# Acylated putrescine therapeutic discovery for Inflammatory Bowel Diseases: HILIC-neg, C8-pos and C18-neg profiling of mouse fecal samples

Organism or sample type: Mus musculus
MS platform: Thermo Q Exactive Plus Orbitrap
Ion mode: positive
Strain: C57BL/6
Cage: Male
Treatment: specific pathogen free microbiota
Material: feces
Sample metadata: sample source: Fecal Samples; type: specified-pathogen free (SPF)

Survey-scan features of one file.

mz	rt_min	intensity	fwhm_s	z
380.275	4.99	4.2e5	6	-
379.284	4.99	3.3e5	3	1
622.444	4.99	1.3e6	7	2
600.431	4.99	9.1e5	6	2
666.470	4.99	8.5e5	6	2
401.266	4.99	6.6e5	4	-
688.985	4.99	4.7e5	5	-
402.266	4.99	3.8e5	8	-
614.483	4.99	2.5e5	11	-
333.299	5.00	4.3e5	11	-
396.310	5.00	2.3e5	3	-
601.435	5.00	2.3e5	5	2
289.273	5.01	3.7e5	16	-
600.350	5.01	2.4e5	4	-
578.418	5.02	3.7e5	6	2
394.277	5.03	2.9e5	4	-
368.259	5.04	4.6e5	9	1
322.271	5.04	4.5e5	4	1
413.302	5.04	3.4e5	7	1
372.347	5.04	6.0e5	4	1
459.344	5.04	9.9e5	5	1
238.067	5.04	3.2e5	10	-
346.277	5.05	6.5e5	7	-
636.441	5.05	3.0e5	7	-
544.337	5.06	1.0e6	3	1
328.266	5.06	8.7e5	10	1
437.362	5.06	7.6e5	4	-
309.239	5.06	5.3e5	4	1
480.308	5.06	5.0e5	4	1
371.101	5.06	3.5e5	6	1
435.346	5.06	3.5e5	4	1
348.274	5.06	2.6e5	3	-
399.181	5.06	2.2e5	5	-
317.178	5.06	1.2e6	4	1
320.258	5.06	4.4e5	4	1
325.271	5.06	4.0e5	4	1
379.320	5.06	3.1e5	3	1
311.255	5.06	3.0e5	4	-
595.402	5.06	2.7e5	3	-
614.428	5.06	2.7e5	7	2
748.505	5.06	2.2e5	6	-
724.491	5.06	2.2e5	5	2
323.195	5.07	1.1e6	3	1
617.384	5.07	3.9e5	3	1
453.153	5.07	3.4e5	5	1
469.345	5.07	1.2e6	5	1
391.182	5.07	2.8e5	5	1
317.187	5.07	2.7e5	3	1
385.166	5.08	6.8e5	5	-
428.373	5.08	6.7e5	4	1
279.231	5.08	6.7e5	5	1
511.519	5.08	1.1e6	5	1
287.305	5.08	6.7e5	6	1
533.501	5.09	6.0e5	4	1
748.003	5.09	2.6e5	6	1
491.327	5.09	9.9e5	6	1
341.305	5.09	2.5e5	7	1
237.074	5.10	7.7e5	10	-
391.320	5.10	6.9e5	7	1
450.378	5.10	3.7e5	5	1
294.219	5.10	3.1e5	5	-
354.336	5.10	6.8e5	6	1
358.331	5.10	2.5e5	5	1
252.045	5.11	2.6e5	9	-
770.016	5.13	2.6e5	5	2
270.279	5.13	9.1e5	5	1
608.522	5.13	4.6e5	5	1
427.302	5.13	3.2e5	4	1
449.153	5.13	3.2e5	10	-
513.363	5.14	3.4e5	4	-
718.005	5.14	3.2e5	6	-
449.302	5.15	3.7e5	5	1
600.324	5.15	2.3e5	3	1
695.490	5.16	6.3e5	6	2
501.297	5.17	3.9e5	4	1
739.516	5.17	3.3e5	5	-
673.477	5.17	8.8e5	5	-
651.465	5.17	1.1e6	5	2
407.315	5.17	7.5e5	3	-
401.341	5.17	7.2e5	3	1
466.389	5.17	5.1e5	6	-
717.503	5.17	4.1e5	6	-
484.347	5.17	3.1e5	5	3
379.261	5.18	1.2e6	3	1
709.538	5.18	1.2e6	3	1
431.351	5.18	8.2e5	5	-
629.953	5.18	5.8e5	5	2
485.270	5.18	4.7e5	2	1
479.316	5.18	4.4e5	2	-
397.272	5.18	4.1e5	3	1
607.439	5.18	3.9e5	3	-
708.541	5.18	3.0e5	2	-
551.210	5.18	2.9e5	2	-
461.304	5.18	2.7e5	2	-
513.698	5.18	2.6e5	5	-
723.553	5.18	2.6e5	2	1
548.706	5.18	2.3e5	2	-
700.588	5.18	1.3e6	2	1
387.325	5.18	1.0e6	4	-
483.223	5.18	8.5e5	3	-
480.316	5.18	8.3e5	3	-
673.979	5.18	7.9e5	5	-
393.277	5.18	4.4e5	3	-
497.238	5.18	3.6e5	3	-
444.346	5.18	2.9e5	1	-
422.256	5.18	2.8e5	1	-
489.240	5.18	2.4e5	2	-
565.226	5.18	2.2e5	2	-
399.325	5.19	4.1e5	2	-
423.288	5.19	2.2e5	2	-
534.031	5.19	2.9e5	3	-
482.360	5.20	1.3e6	3	-
421.252	5.20	1.1e6	3	-
338.341	5.20	6.7e5	20	-
726.603	5.20	6.0e5	2	-
699.591	5.20	5.3e5	2	-
413.305	5.20	5.0e5	2	-
487.304	5.20	5.0e5	2	-
460.278	5.20	4.7e5	1	-
441.299	5.20	4.5e5	7	-
297.278	5.20	4.5e5	3	-
332.306	5.21	1.2e6	2	-
652.538	5.21	6.2e5	3	-
629.451	5.21	1.1e6	4	-
548.370	5.21	4.7e5	3	-
669.546	5.22	8.9e5	7	-
707.501	5.23	1.1e6	3	-
626.365	5.23	8.8e5	5	-
735.482	5.24	8.4e5	2	-
416.240	5.24	8.1e5	1	-
637.304	5.25	1.3e6	4	-
1038.773	5.25	1.2e6	2	-
762.503	5.25	1.1e6	5	-
682.038	5.25	1.2e6	2	-
409.309	5.26	7.1e5	10	-
747.519	5.27	6.5e5	2	-
387.326	5.29	1.1e6	6	-
1029.793	5.29	5.8e5	2	-
357.280	5.29	1.3e6	11	-
452.393	5.29	4.7e5	3	-
751.529	5.29	2.9e5	2	-
518.370	5.30	4.2e5	2	-
700.588	5.30	1.2e6	4	1
483.223	5.30	7.6e5	4	-
416.239	5.31	6.8e5	3	-
289.293	5.31	4.2e5	33	-
371.295	5.31	5.5e5	5	-
397.273	5.31	4.0e5	3	-
551.211	5.31	3.1e5	3	-
533.362	5.32	3.1e5	2	-
711.592	5.32	1.0e6	4	-
421.253	5.32	1.0e6	5	-
480.315	5.32	7.3e5	4	1
725.014	5.32	4.9e5	5	-
553.379	5.32	4.1e5	5	3
768.538	5.32	3.3e5	4	-
769.541	5.32	3.2e5	1	-
279.159	5.32	2.7e5	33	-
699.592	5.32	2.5e5	2	-
392.287	5.32	2.4e5	2	-
489.241	5.32	2.2e5	1	-
566.348	5.33	1.3e6	5	1
518.704	5.33	3.0e5	2	-
402.338	5.33	2.5e5	2	-
539.037	5.33	2.5e5	3	-
283.263	5.33	7.3e5	5	1
738.605	5.33	4.3e5	2	1
330.336	5.33	4.3e5	32	-
503.695	5.33	3.6e5	4	-
680.987	5.34	6.5e5	5	1
724.512	5.34	6.4e5	5	-
393.336	5.34	6.1e5	7	-
735.576	5.34	4.4e5	2	1
747.027	5.34	4.0e5	5	-
485.271	5.34	3.9e5	3	-
533.046	5.34	3.8e5	2	3
717.459	5.34	2.7e5	2	-
702.498	5.34	7.3e5	6	2
489.019	5.34	4.4e5	2	-
506.331	5.34	2.8e5	2	-
340.393	5.34	2.3e5	3	-
506.360	5.35	6.8e5	5	1
474.344	5.35	2.8e5	4	-
413.342	5.35	2.8e5	5	-
423.288	5.35	2.6e5	3	-
395.255	5.35	5.6e5	5	-
303.289	5.35	2.3e5	4	-
414.338	5.36	6.8e5	3	1
399.326	5.36	3.1e5	3	-
744.563	5.36	2.7e5	4	-
489.354	5.36	2.6e5	4	-
400.322	5.36	1.2e6	4	1
508.376	5.36	8.9e5	4	1
658.975	5.36	4.2e5	5	-
467.279	5.36	2.6e5	4	1
329.247	5.36	2.5e5	4	-
562.378	5.36	2.1e5	6	-
680.486	5.37	7.2e5	6	1
753.615	5.37	1.1e6	3	1
743.560	5.37	6.4e5	4	-
